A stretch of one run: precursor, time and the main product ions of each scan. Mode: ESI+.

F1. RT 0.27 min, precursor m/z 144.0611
moz = [98.9780, 110.0042, 111.0021, 120.0570, 123.8659, 130.0794, 144.0582];
y = [12, 11, 8, 12, 11, 12, 100];

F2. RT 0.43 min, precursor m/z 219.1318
moz = [89.8973, 100.8506, 108.0145, 114.8540, 125.9866, 126.9961, 130.0597, 132.0495, 132.0998, 133.0868, 139.8704, 157.0928, 158.0545, 167.0663, 173.1268, 175.0823, 176.1165, 177.1084, 185.0779, 188.0325, 201.0742, 201.1194, 203.0799, 217.1009, 217.1670, 219.1325];
y = [18, 14, 4, 10, 17, 16, 22, 22, 35, 13, 24, 21, 21, 14, 19, 45, 44, 14, 16, 3, 15, 20, 17, 100, 14, 91];

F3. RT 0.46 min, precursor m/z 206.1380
moz = [95.0817, 103.0085, 108.0849, 109.0221, 126.1185, 128.9457, 129.1113, 133.1029, 167.0458, 184.9669, 186.9534, 188.0571, 188.1273, 206.1377];
y = [12, 12, 11, 16, 9, 10, 14, 15, 12, 12, 7, 14, 13, 100];

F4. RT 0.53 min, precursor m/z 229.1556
moz = [90.0314, 100.9286, 112.9277, 113.9600, 116.0635, 117.9286, 125.0614, 138.0875, 139.9529, 144.9526, 146.9530, 158.9645, 161.9565, 166.1469, 167.0665, 171.9634, 174.8934, 175.0833, 182.8781, 198.0578, 207.9786, 210.1049, 211.0753, 213.1592, 226.2339, 227.0668, 227.0905, 227.1091];
y = [45, 43, 17, 42, 100, 34, 53, 34, 31, 42, 42, 37, 18, 36, 45, 20, 35, 38, 21, 35, 42, 41, 27, 38, 24, 30, 32, 33];

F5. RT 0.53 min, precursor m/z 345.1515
moz = [112.0960, 130.0441, 160.0928, 189.0902, 201.1279, 206.0030, 206.8551, 213.1592, 216.2209, 219.0835, 243.0740, 243.1360, 244.0025, 257.2365, 286.1852, 302.0149, 304.0389, 343.1120, 345.1474];
y = [38, 52, 30, 63, 48, 14, 29, 36, 34, 40, 55, 65, 34, 25, 36, 70, 36, 34, 100];

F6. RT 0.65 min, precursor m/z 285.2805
moz = [97.0380, 113.0673, 118.0863, 185.0887, 188.0625, 199.1711, 211.1040, 225.2560, 226.0661, 236.9907, 244.9390, 267.1024, 267.1512, 267.9780, 269.0802, 283.2769];
y = [84, 96, 90, 100, 100, 94, 71, 61, 76, 86, 65, 74, 82, 96, 96, 80];

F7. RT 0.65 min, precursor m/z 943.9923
moz = [205.0614, 222.1070, 227.0996, 319.2139, 332.0587, 411.8151, 506.0078, 570.7338, 609.9664, 659.9624, 663.0180, 705.8871, 739.5302, 753.5804, 757.9187, 770.3124, 806.2250, 811.6133, 814.0076, 821.5594, 833.5126, 851.1745, 852.7777, 875.5574, 921.8363, 929.0344, 931.0735, 943.9988];
y = [23, 28, 56, 32, 45, 26, 28, 18, 33, 33, 28, 24, 28, 19, 35, 15, 20, 16, 45, 10, 34, 16, 36, 33, 20, 27, 17, 100];

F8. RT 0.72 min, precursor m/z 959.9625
moz = [122.0793, 544.9224, 556.9126, 563.7383, 613.0422, 634.5128, 639.0223, 660.0239, 668.4197, 675.1250, 690.9932, 707.1568, 742.0490, 758.0120, 769.8818, 777.9868, 794.9581, 811.3811, 815.0016, 834.8922, 842.9271, 857.9987, 864.0132, 878.6341, 885.9165, 911.3712, 929.1256, 959.9628];
y = [37, 24, 25, 31, 26, 38, 27, 33, 27, 22, 26, 37, 35, 46, 26, 29, 26, 37, 29, 29, 26, 35, 37, 33, 32, 24, 33, 100];

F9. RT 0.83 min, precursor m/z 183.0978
moz = [96.9968, 98.9331, 109.0968, 112.9572, 113.9598, 114.9499, 119.0852, 121.9714, 124.0705, 125.0523, 128.9817, 136.0741, 139.9597, 140.9604, 141.9588, 147.0712, 149.0907, 154.0569, 167.0096, 167.1073, 181.0668, 181.0871, 181.1567, 183.0974];
y = [13, 15, 16, 19, 13, 13, 16, 12, 3, 16, 17, 18, 16, 18, 27, 21, 10, 15, 16, 13, 22, 10, 19, 100];

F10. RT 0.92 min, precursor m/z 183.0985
moz = [97.9241, 97.9655, 101.0225, 106.8716, 110.0530, 111.0784, 114.0087, 123.0436, 123.0728, 125.0590, 128.9320, 137.9633, 141.9560, 142.9467, 142.9634, 142.9805, 143.9574, 144.8829, 157.1301, 159.9691, 165.0940, 166.0517, 167.0662, 167.1434, 170.0634, 170.1620, 181.0736, 183.0972];
y = [9, 9, 11, 8, 7, 9, 10, 11, 8, 11, 8, 13, 27, 10, 13, 6, 7, 12, 3, 8, 10, 3, 11, 12, 13, 3, 11, 100];

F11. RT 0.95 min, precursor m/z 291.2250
moz = [87.0501, 107.0754, 123.0375, 123.0574, 132.0648, 140.1046, 140.9716, 146.1144, 158.0895, 160.1285, 161.1329, 183.1066, 184.9884, 231.1238, 234.9821, 243.0457, 244.8547, 247.1176, 252.2147, 273.2132, 274.2263, 275.2291, 276.1378, 281.1071, 286.7001, 289.2870];
y = [19, 16, 19, 17, 23, 17, 8, 16, 25, 100, 20, 24, 21, 11, 8, 14, 16, 19, 16, 19, 24, 12, 17, 3, 8, 10];

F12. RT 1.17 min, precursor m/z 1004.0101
moz = [219.7466, 222.1011, 406.8828, 457.1168, 560.9492, 734.8348, 768.9045, 778.2364, 832.4442, 893.4666, 911.8817, 944.0059, 944.9957, 945.6001, 945.9857];
y = [26, 29, 31, 10, 10, 29, 10, 17, 4, 8, 20, 100, 23, 10, 28];

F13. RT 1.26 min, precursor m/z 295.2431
moz = [95.0448, 102.0875, 124.1040, 136.0719, 142.1204, 144.9885, 145.9174, 147.8711, 159.8561, 160.1297, 161.1318, 177.0899, 183.0948, 184.9317, 185.9209, 198.8735, 202.8616, 204.9816, 206.2201, 207.0525, 237.1267, 239.2387, 255.2645, 279.1322, 293.1077, 293.2050, 293.2440];
y = [18, 22, 10, 13, 16, 16, 15, 7, 16, 90, 16, 19, 24, 11, 11, 12, 16, 12, 14, 16, 19, 16, 18, 20, 16, 20, 100];

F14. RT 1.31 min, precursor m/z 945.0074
moz = [175.1170, 223.0926, 282.8715, 334.8894, 344.8979, 364.2433, 437.0631, 485.1732, 557.0294, 565.6577, 640.7030, 706.8967, 750.7471, 773.7953, 790.8329, 800.2740, 928.6273];
y = [100, 93, 49, 85, 25, 9, 47, 33, 35, 71, 80, 91, 64, 73, 85, 22, 31];

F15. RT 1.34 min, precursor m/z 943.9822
moz = [128.9909, 183.0933, 269.1227, 482.2019, 489.0475, 592.7740, 638.9316, 692.5475, 727.0389, 744.0560, 774.0617, 788.8035, 789.8602, 800.9561, 815.5413, 820.0999, 834.3918, 834.5126, 835.0071, 839.8041, 847.2832, 852.9637, 855.9421, 881.0659, 881.2313, 884.1107, 940.0945, 943.9877];
y = [14, 14, 7, 5, 8, 14, 11, 14, 17, 9, 20, 10, 11, 13, 13, 17, 8, 9, 13, 5, 12, 10, 13, 14, 5, 18, 5, 100];

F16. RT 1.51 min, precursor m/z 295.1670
moz = [142.1201, 160.1313, 161.1366, 161.8576, 182.0742, 183.0853, 191.0793, 247.1209, 257.2491, 268.0269, 275.2326, 293.2450];
y = [12, 100, 13, 5, 10, 14, 16, 12, 12, 13, 13, 32];

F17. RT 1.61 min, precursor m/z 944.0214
moz = [373.0700, 380.8632, 481.8087, 590.8763, 667.8179, 668.7181, 682.0767, 740.9243, 784.9072, 847.5035, 853.5509, 913.7819, 926.1859, 942.5063];
y = [83, 94, 97, 97, 57, 100, 97, 74, 91, 74, 60, 100, 80, 86];

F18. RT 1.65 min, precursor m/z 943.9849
moz = [221.1442, 357.8231, 457.1084, 574.8299, 597.9259, 638.3584, 660.9341, 687.7535, 689.1947, 708.3638, 720.6837, 720.9187, 775.7071, 791.2647, 797.1758, 804.9599, 863.1067, 863.8552, 918.1423, 929.7625, 931.5413, 942.3169, 943.9948];
y = [23, 23, 8, 17, 16, 28, 16, 13, 19, 28, 16, 20, 19, 25, 12, 16, 15, 16, 7, 14, 18, 17, 100];

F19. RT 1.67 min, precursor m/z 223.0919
moz = [112.9573, 141.9542, 155.0020, 165.0916, 175.0723, 176.0664, 176.9972, 177.0845, 180.9721, 181.0980, 182.9189, 182.9748, 201.0234, 207.0525, 207.0725, 221.0820, 221.1116, 223.0907];
y = [32, 29, 22, 31, 22, 24, 29, 39, 27, 22, 34, 24, 34, 36, 22, 8, 21, 100];

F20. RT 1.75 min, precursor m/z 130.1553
moz = [110.9664, 112.1255, 113.9600, 114.1024, 130.1552];
y = [28, 35, 70, 35, 100];

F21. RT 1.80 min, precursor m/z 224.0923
moz = [162.1083, 164.0678, 177.0104, 184.9587, 187.1466, 188.9477, 195.1250, 209.1482, 211.0693];
y = [49, 64, 72, 64, 79, 100, 64, 79, 77];

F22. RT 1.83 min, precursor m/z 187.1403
moz = [101.0185, 102.9297, 109.0698, 131.0855, 142.9778, 143.9551, 144.0674, 160.0700, 165.9852, 167.1024, 168.9727, 169.0787, 184.8586];
y = [84, 84, 63, 86, 78, 96, 71, 96, 100, 94, 82, 67, 16];

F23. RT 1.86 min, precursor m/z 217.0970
moz = [86.0430, 96.8891, 128.0434, 140.8773, 144.0781, 145.0796, 146.0929, 147.0735, 150.0108, 152.9648, 159.9140, 165.0891, 171.0928, 174.9960, 183.0986, 183.1203, 192.0792, 192.9960, 201.1109];
y = [4, 34, 21, 26, 100, 18, 26, 13, 30, 28, 25, 28, 21, 30, 28, 33, 11, 21, 38];

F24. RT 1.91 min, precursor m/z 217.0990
moz = [103.0510, 104.0575, 111.0743, 127.0500, 128.9842, 129.9874, 131.9986, 143.0683, 144.0761, 146.8685, 181.0499, 183.1024, 184.1019, 185.0780, 198.1109, 201.1138, 217.1019];
y = [26, 24, 18, 23, 17, 23, 22, 18, 58, 5, 22, 32, 29, 24, 22, 21, 100];

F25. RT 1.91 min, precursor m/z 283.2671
moz = [83.9459, 133.0846, 164.0296, 164.0628, 164.8974, 175.0961, 177.1138, 201.1787, 205.1356, 219.2130, 223.0978, 223.2059, 224.1106, 225.1068, 247.2336, 258.9405, 265.2454, 281.1572];
y = [48, 75, 100, 73, 42, 45, 33, 100, 18, 100, 80, 47, 30, 60, 50, 33, 58, 75];

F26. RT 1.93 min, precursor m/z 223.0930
moz = [97.9854, 120.0452, 123.1283, 132.0010, 134.9994, 141.9553, 159.1148, 162.0883, 179.1112, 198.0047, 204.9615, 204.9933, 207.0527, 207.2475, 209.1916, 220.9698, 221.0801, 221.1060, 223.0912];
y = [18, 20, 22, 23, 12, 41, 21, 22, 8, 23, 15, 11, 17, 6, 25, 19, 18, 11, 100];

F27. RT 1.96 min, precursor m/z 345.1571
moz = [114.0366, 149.0934, 154.0597, 183.1366, 189.0164, 197.1236, 198.0691, 204.0910, 223.9678, 228.9089, 231.7691, 239.2605, 287.8981, 288.1244, 310.1735, 326.0092, 327.0880, 343.1196];
y = [100, 94, 80, 84, 78, 78, 84, 90, 29, 100, 63, 14, 41, 65, 69, 29, 71, 63];

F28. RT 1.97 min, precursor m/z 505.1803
moz = [137.0931, 176.0323, 181.0902, 217.9363, 219.0630, 225.1279, 225.1517, 240.0800, 244.9798, 259.0464, 260.2007, 261.0779, 263.0979, 263.8570, 290.9892, 297.1490, 306.1490, 315.2410, 317.9356, 328.1506, 384.2461, 388.2549, 400.1237, 440.1064, 502.1704];
y = [100, 70, 52, 10, 52, 64, 17, 16, 64, 25, 30, 41, 29, 29, 57, 22, 87, 62, 73, 65, 73, 62, 73, 57, 54];

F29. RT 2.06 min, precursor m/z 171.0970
moz = [84.9811, 110.9695, 113.0928, 125.0547, 126.9558, 130.9239, 137.0604, 141.0498, 168.8900, 169.0426];
y = [75, 81, 69, 75, 88, 81, 64, 100, 19, 63];

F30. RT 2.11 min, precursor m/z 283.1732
moz = [109.0969, 119.0833, 133.0837, 149.1322, 151.0901, 157.1153, 175.0698, 177.1079, 177.1323, 197.0899, 203.0658, 211.0145, 221.0732, 223.0899, 237.0000, 239.1495, 241.2993, 245.0730, 251.1195, 252.9709, 253.0785, 257.0194, 257.9103, 265.1611];
y = [96, 77, 100, 89, 87, 75, 47, 83, 21, 96, 87, 75, 74, 98, 59, 70, 87, 64, 70, 75, 49, 57, 77, 96];

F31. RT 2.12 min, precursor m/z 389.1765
moz = [133.0617, 149.0187, 167.0305, 167.0819, 181.1303, 187.0270, 210.8527, 244.0305, 283.0494, 292.1240, 315.1313, 376.7732, 378.3625, 380.6576, 387.2202, 389.1768];
y = [15, 15, 15, 16, 14, 16, 16, 15, 13, 13, 14, 8, 16, 9, 11, 100];

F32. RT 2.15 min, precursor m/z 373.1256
moz = [132.1040, 169.0609, 170.8563, 185.1269, 192.9990, 203.0547, 223.0634, 228.1208, 240.1264, 244.0619, 267.2720, 281.0844, 303.1446, 308.2560, 324.2009, 353.6873, 355.1672, 357.2063, 358.2040, 370.1895, 371.1358, 371.1996, 371.2624, 373.1306];
y = [24, 32, 25, 27, 21, 24, 23, 13, 24, 38, 32, 28, 28, 16, 28, 40, 21, 42, 20, 27, 24, 61, 24, 100];

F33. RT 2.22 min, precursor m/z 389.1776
moz = [107.0323, 109.0595, 112.1087, 153.0534, 155.8382, 168.1098, 176.1009, 194.1063, 195.8709, 196.9698, 213.1040, 224.9366, 227.0997, 235.0464, 240.0243, 259.9085, 259.9919, 260.1556, 280.1840, 324.9319, 342.7950, 359.1194, 362.1238, 374.1357, 387.1575, 389.1762];
y = [10, 9, 9, 12, 9, 12, 8, 9, 9, 7, 9, 12, 8, 6, 3, 17, 11, 5, 13, 8, 3, 6, 11, 9, 9, 100];

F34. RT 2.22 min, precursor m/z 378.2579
moz = [134.9507, 165.1223, 177.1138, 182.0071, 184.9859, 193.0486, 199.1403, 201.1279, 215.1395, 250.0865, 262.1785, 280.0741, 316.0292, 318.2274, 319.1714, 319.2247, 319.8330, 343.0972, 343.1599, 376.2287, 376.2905, 378.2558];
y = [42, 52, 43, 22, 34, 32, 50, 13, 35, 37, 25, 31, 19, 100, 28, 71, 18, 21, 35, 32, 29, 58];

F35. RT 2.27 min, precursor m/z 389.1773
moz = [111.0912, 130.0442, 130.0873, 150.0231, 150.0524, 158.0873, 168.0661, 169.0505, 175.1621, 185.0970, 188.0736, 195.0780, 201.1224, 209.0826, 227.7721, 259.9376, 265.1224, 273.0319, 275.2824, 305.2096, 327.2032, 342.2317, 370.1969, 371.6725, 374.0897, 387.1577, 387.2204, 389.1770];
y = [6, 8, 5, 6, 8, 5, 7, 9, 5, 6, 6, 6, 5, 6, 11, 6, 7, 6, 6, 5, 7, 8, 6, 6, 5, 5, 8, 100];

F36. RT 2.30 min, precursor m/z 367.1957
moz = [107.0365, 111.0450, 133.0801, 140.0589, 143.0708, 144.0676, 151.0264, 167.0669, 173.0744, 175.0963, 186.0676, 209.1715, 210.9800, 214.1105, 233.9891, 241.9770, 261.1486, 262.1497, 270.9314, 279.1026, 286.0742, 306.0863, 323.2196, 326.0918, 365.1212, 365.1532, 365.1951, 367.1939];
y = [23, 21, 22, 21, 25, 25, 32, 25, 21, 19, 23, 23, 13, 24, 22, 20, 31, 15, 25, 24, 29, 25, 15, 19, 19, 27, 14, 100];

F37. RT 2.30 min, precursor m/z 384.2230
moz = [112.0813, 152.9649, 165.0534, 175.0963, 182.0045, 182.0744, 201.0716, 201.1196, 214.1687, 217.1027, 261.1261, 269.1589, 275.1306, 325.2263, 337.0751, 338.0403, 343.0458, 349.0280, 349.1768, 351.2027, 367.1957, 368.1245, 368.1960, 368.2658, 369.2747, 371.8414, 382.1891, 382.4420];
y = [11, 11, 16, 10, 11, 11, 13, 9, 13, 18, 14, 11, 14, 11, 13, 9, 9, 12, 10, 15, 100, 12, 30, 13, 10, 10, 10, 15];

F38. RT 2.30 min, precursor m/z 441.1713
moz = [95.0527, 151.0413, 178.9301, 179.0925, 179.8390, 195.0447, 195.0919, 198.0859, 209.0707, 239.0543, 263.0817, 280.2808, 282.0393, 300.1789, 312.0479, 331.0880, 345.1426, 364.1339, 381.1549, 381.2754, 388.1373, 397.1992, 422.2271, 426.4905, 426.8400, 438.2213, 439.2801, 441.1738];
y = [22, 32, 40, 38, 22, 20, 24, 43, 31, 26, 19, 31, 27, 31, 39, 21, 24, 29, 20, 24, 24, 26, 26, 14, 10, 11, 16, 100];

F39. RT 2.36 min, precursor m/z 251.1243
moz = [103.1399, 119.0659, 123.1128, 144.1057, 158.9567, 170.9342, 177.0609, 185.0266, 193.0775, 197.0732, 198.1194, 205.0758, 208.9872, 209.0419, 213.9153, 234.1138, 243.0213, 243.0430, 246.1991, 249.1556, 249.2058, 251.1216];
y = [9, 11, 15, 13, 12, 13, 11, 4, 12, 9, 7, 14, 11, 15, 10, 13, 11, 5, 7, 14, 10, 100];

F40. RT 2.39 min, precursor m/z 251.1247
moz = [105.0873, 135.0733, 188.9944, 225.0531, 230.0573, 234.0863, 234.9885, 249.0770, 249.1116, 251.1212];
y = [5, 6, 8, 11, 11, 15, 8, 10, 12, 100];

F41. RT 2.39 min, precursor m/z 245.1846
moz = [79.0151, 107.0817, 130.0895, 132.0581, 132.0969, 133.1007, 143.0350, 151.1046, 153.0854, 156.0619, 168.9676, 169.0814, 170.1051, 175.1462, 179.1084, 184.1694, 193.0873, 197.1255, 198.1275, 206.0316, 209.1133, 211.1331, 225.0650, 227.1417, 234.2904, 242.0573, 243.0801, 245.1821];
y = [16, 17, 22, 18, 42, 15, 17, 16, 20, 16, 27, 23, 25, 21, 29, 25, 21, 100, 20, 16, 25, 18, 25, 17, 19, 26, 26, 20];

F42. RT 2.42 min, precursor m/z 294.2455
moz = [102.0875, 137.0580, 142.1177, 143.1326, 159.9643, 160.1337, 160.9904, 161.1343, 166.0878, 199.1402, 201.1053, 207.0268, 208.0273, 219.2071, 222.1783, 240.0612, 241.0211, 246.0897, 246.9364, 251.1163, 251.2298, 264.9149, 267.0342, 274.0750, 274.2266, 275.1534, 277.1211, 294.2421];
y = [47, 34, 65, 47, 35, 100, 38, 36, 39, 46, 35, 37, 56, 36, 31, 45, 53, 41, 34, 34, 45, 31, 37, 36, 43, 42, 46, 27];

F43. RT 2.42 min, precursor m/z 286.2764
moz = [113.0165, 121.0655, 133.0639, 133.1374, 145.0556, 170.1155, 173.0769, 173.0952, 174.9724, 183.0934, 201.1787, 213.0139, 226.1051, 231.1331, 239.0940, 239.1402, 243.1483, 244.9982, 246.0335, 254.2639, 266.1634, 267.1447, 268.1540, 284.0848, 284.1183, 284.1687, 284.2928];
y = [68, 68, 100, 53, 56, 80, 73, 29, 69, 83, 53, 88, 51, 59, 71, 68, 71, 63, 56, 34, 75, 39, 76, 56, 76, 75, 66];

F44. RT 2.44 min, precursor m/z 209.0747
moz = [95.0449, 125.0948, 135.0757, 149.0958, 166.0494, 168.9444, 171.0253, 177.1774, 189.1231, 193.0597, 209.0754];
y = [22, 24, 31, 17, 27, 19, 23, 23, 20, 26, 100];

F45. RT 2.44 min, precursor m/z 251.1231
moz = [82.0062, 101.9268, 117.0528, 130.0646, 149.1298, 163.0397, 193.0874, 194.9307, 201.1336, 209.0880, 212.9850, 219.7940, 224.2776, 242.1875, 249.1305, 251.1239];
y = [25, 17, 21, 22, 17, 16, 18, 22, 23, 16, 9, 13, 21, 20, 21, 100];

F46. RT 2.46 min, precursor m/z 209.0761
moz = [90.9419, 137.9869, 147.0422, 150.0767, 170.0428, 181.0472, 189.1230, 196.0603, 207.0641, 207.1443, 209.0782];
y = [39, 22, 39, 47, 25, 36, 33, 28, 54, 31, 100];

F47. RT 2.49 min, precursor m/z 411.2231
moz = [131.0673, 132.0786, 133.0806, 137.0533, 155.0665, 161.0989, 173.1868, 182.9668, 216.1008, 219.1151, 250.1112, 257.1055, 261.1284, 265.1934, 297.1108, 304.6810, 314.0157, 323.1620, 324.1716, 342.2276, 349.1709, 353.3163, 357.0706, 367.2121, 370.1352, 370.1658, 394.1783, 409.1798];
y = [11, 16, 24, 16, 22, 19, 10, 15, 23, 17, 15, 21, 19, 13, 20, 14, 12, 12, 19, 11, 17, 12, 17, 15, 12, 13, 12, 100];

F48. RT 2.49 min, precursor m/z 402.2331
moz = [140.0800, 147.0687, 162.0627, 187.1031, 191.0880, 199.1486, 239.1494, 249.0768, 277.2203, 279.1388, 282.0256, 302.1090, 304.6914, 321.6933, 323.1763, 326.1561, 338.6989, 339.2045, 367.1897, 368.2157, 373.1429, 380.4554, 385.2042, 386.2092, 387.1494, 396.2276, 400.1669, 402.2280];
y = [26, 22, 19, 22, 19, 17, 16, 16, 19, 16, 21, 16, 25, 22, 18, 25, 24, 18, 20, 20, 23, 19, 100, 39, 17, 27, 21, 31];

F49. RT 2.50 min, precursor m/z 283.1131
moz = [86.1057, 101.1046, 107.0822, 113.8920, 145.0987, 153.1272, 178.9964, 181.0792, 191.1068, 196.0713, 197.0590, 207.1327, 220.1273, 221.0613, 223.0913, 223.1136, 228.1775, 232.7484, 233.0521, 246.0740, 247.2392, 254.0291, 263.8178, 265.1360, 265.2452, 267.1284, 281.1289, 283.1137];
y = [22, 30, 32, 28, 33, 11, 25, 23, 23, 14, 31, 13, 35, 28, 23, 25, 23, 11, 34, 18, 16, 38, 22, 28, 21, 28, 73, 100];

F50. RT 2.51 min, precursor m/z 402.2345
moz = [103.0384, 111.0932, 135.1010, 146.1074, 150.1010, 151.0266, 157.0654, 184.1100, 197.0145, 233.9950, 265.1644, 269.0380, 272.1774, 279.1412, 298.0723, 319.1714, 326.9043, 328.0963, 329.1281, 339.2084, 367.2008, 375.1408, 385.2094, 386.2066, 392.1227, 399.4350, 400.1592, 402.2287];
y = [28, 20, 17, 17, 22, 17, 19, 20, 20, 24, 28, 18, 21, 19, 23, 20, 19, 20, 18, 17, 22, 25, 100, 20, 24, 30, 22, 27];

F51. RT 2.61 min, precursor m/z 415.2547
moz = [99.9253, 130.9784, 131.0673, 133.0832, 134.0343, 177.1087, 195.1305, 215.1276, 216.1592, 221.1426, 229.1243, 238.0982, 239.1431, 250.0702, 250.9805, 265.1599, 271.0522, 283.1696, 300.1922, 313.7194, 355.0802, 361.1698, 361.2076, 365.9508, 371.1772, 371.2306, 413.1811, 415.2504];
y = [15, 10, 10, 53, 10, 44, 9, 10, 9, 26, 15, 12, 10, 9, 11, 19, 9, 12, 11, 12, 10, 13, 11, 10, 10, 19, 10, 100];

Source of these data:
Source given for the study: Homo sapiens
Instrument: maXis
Project: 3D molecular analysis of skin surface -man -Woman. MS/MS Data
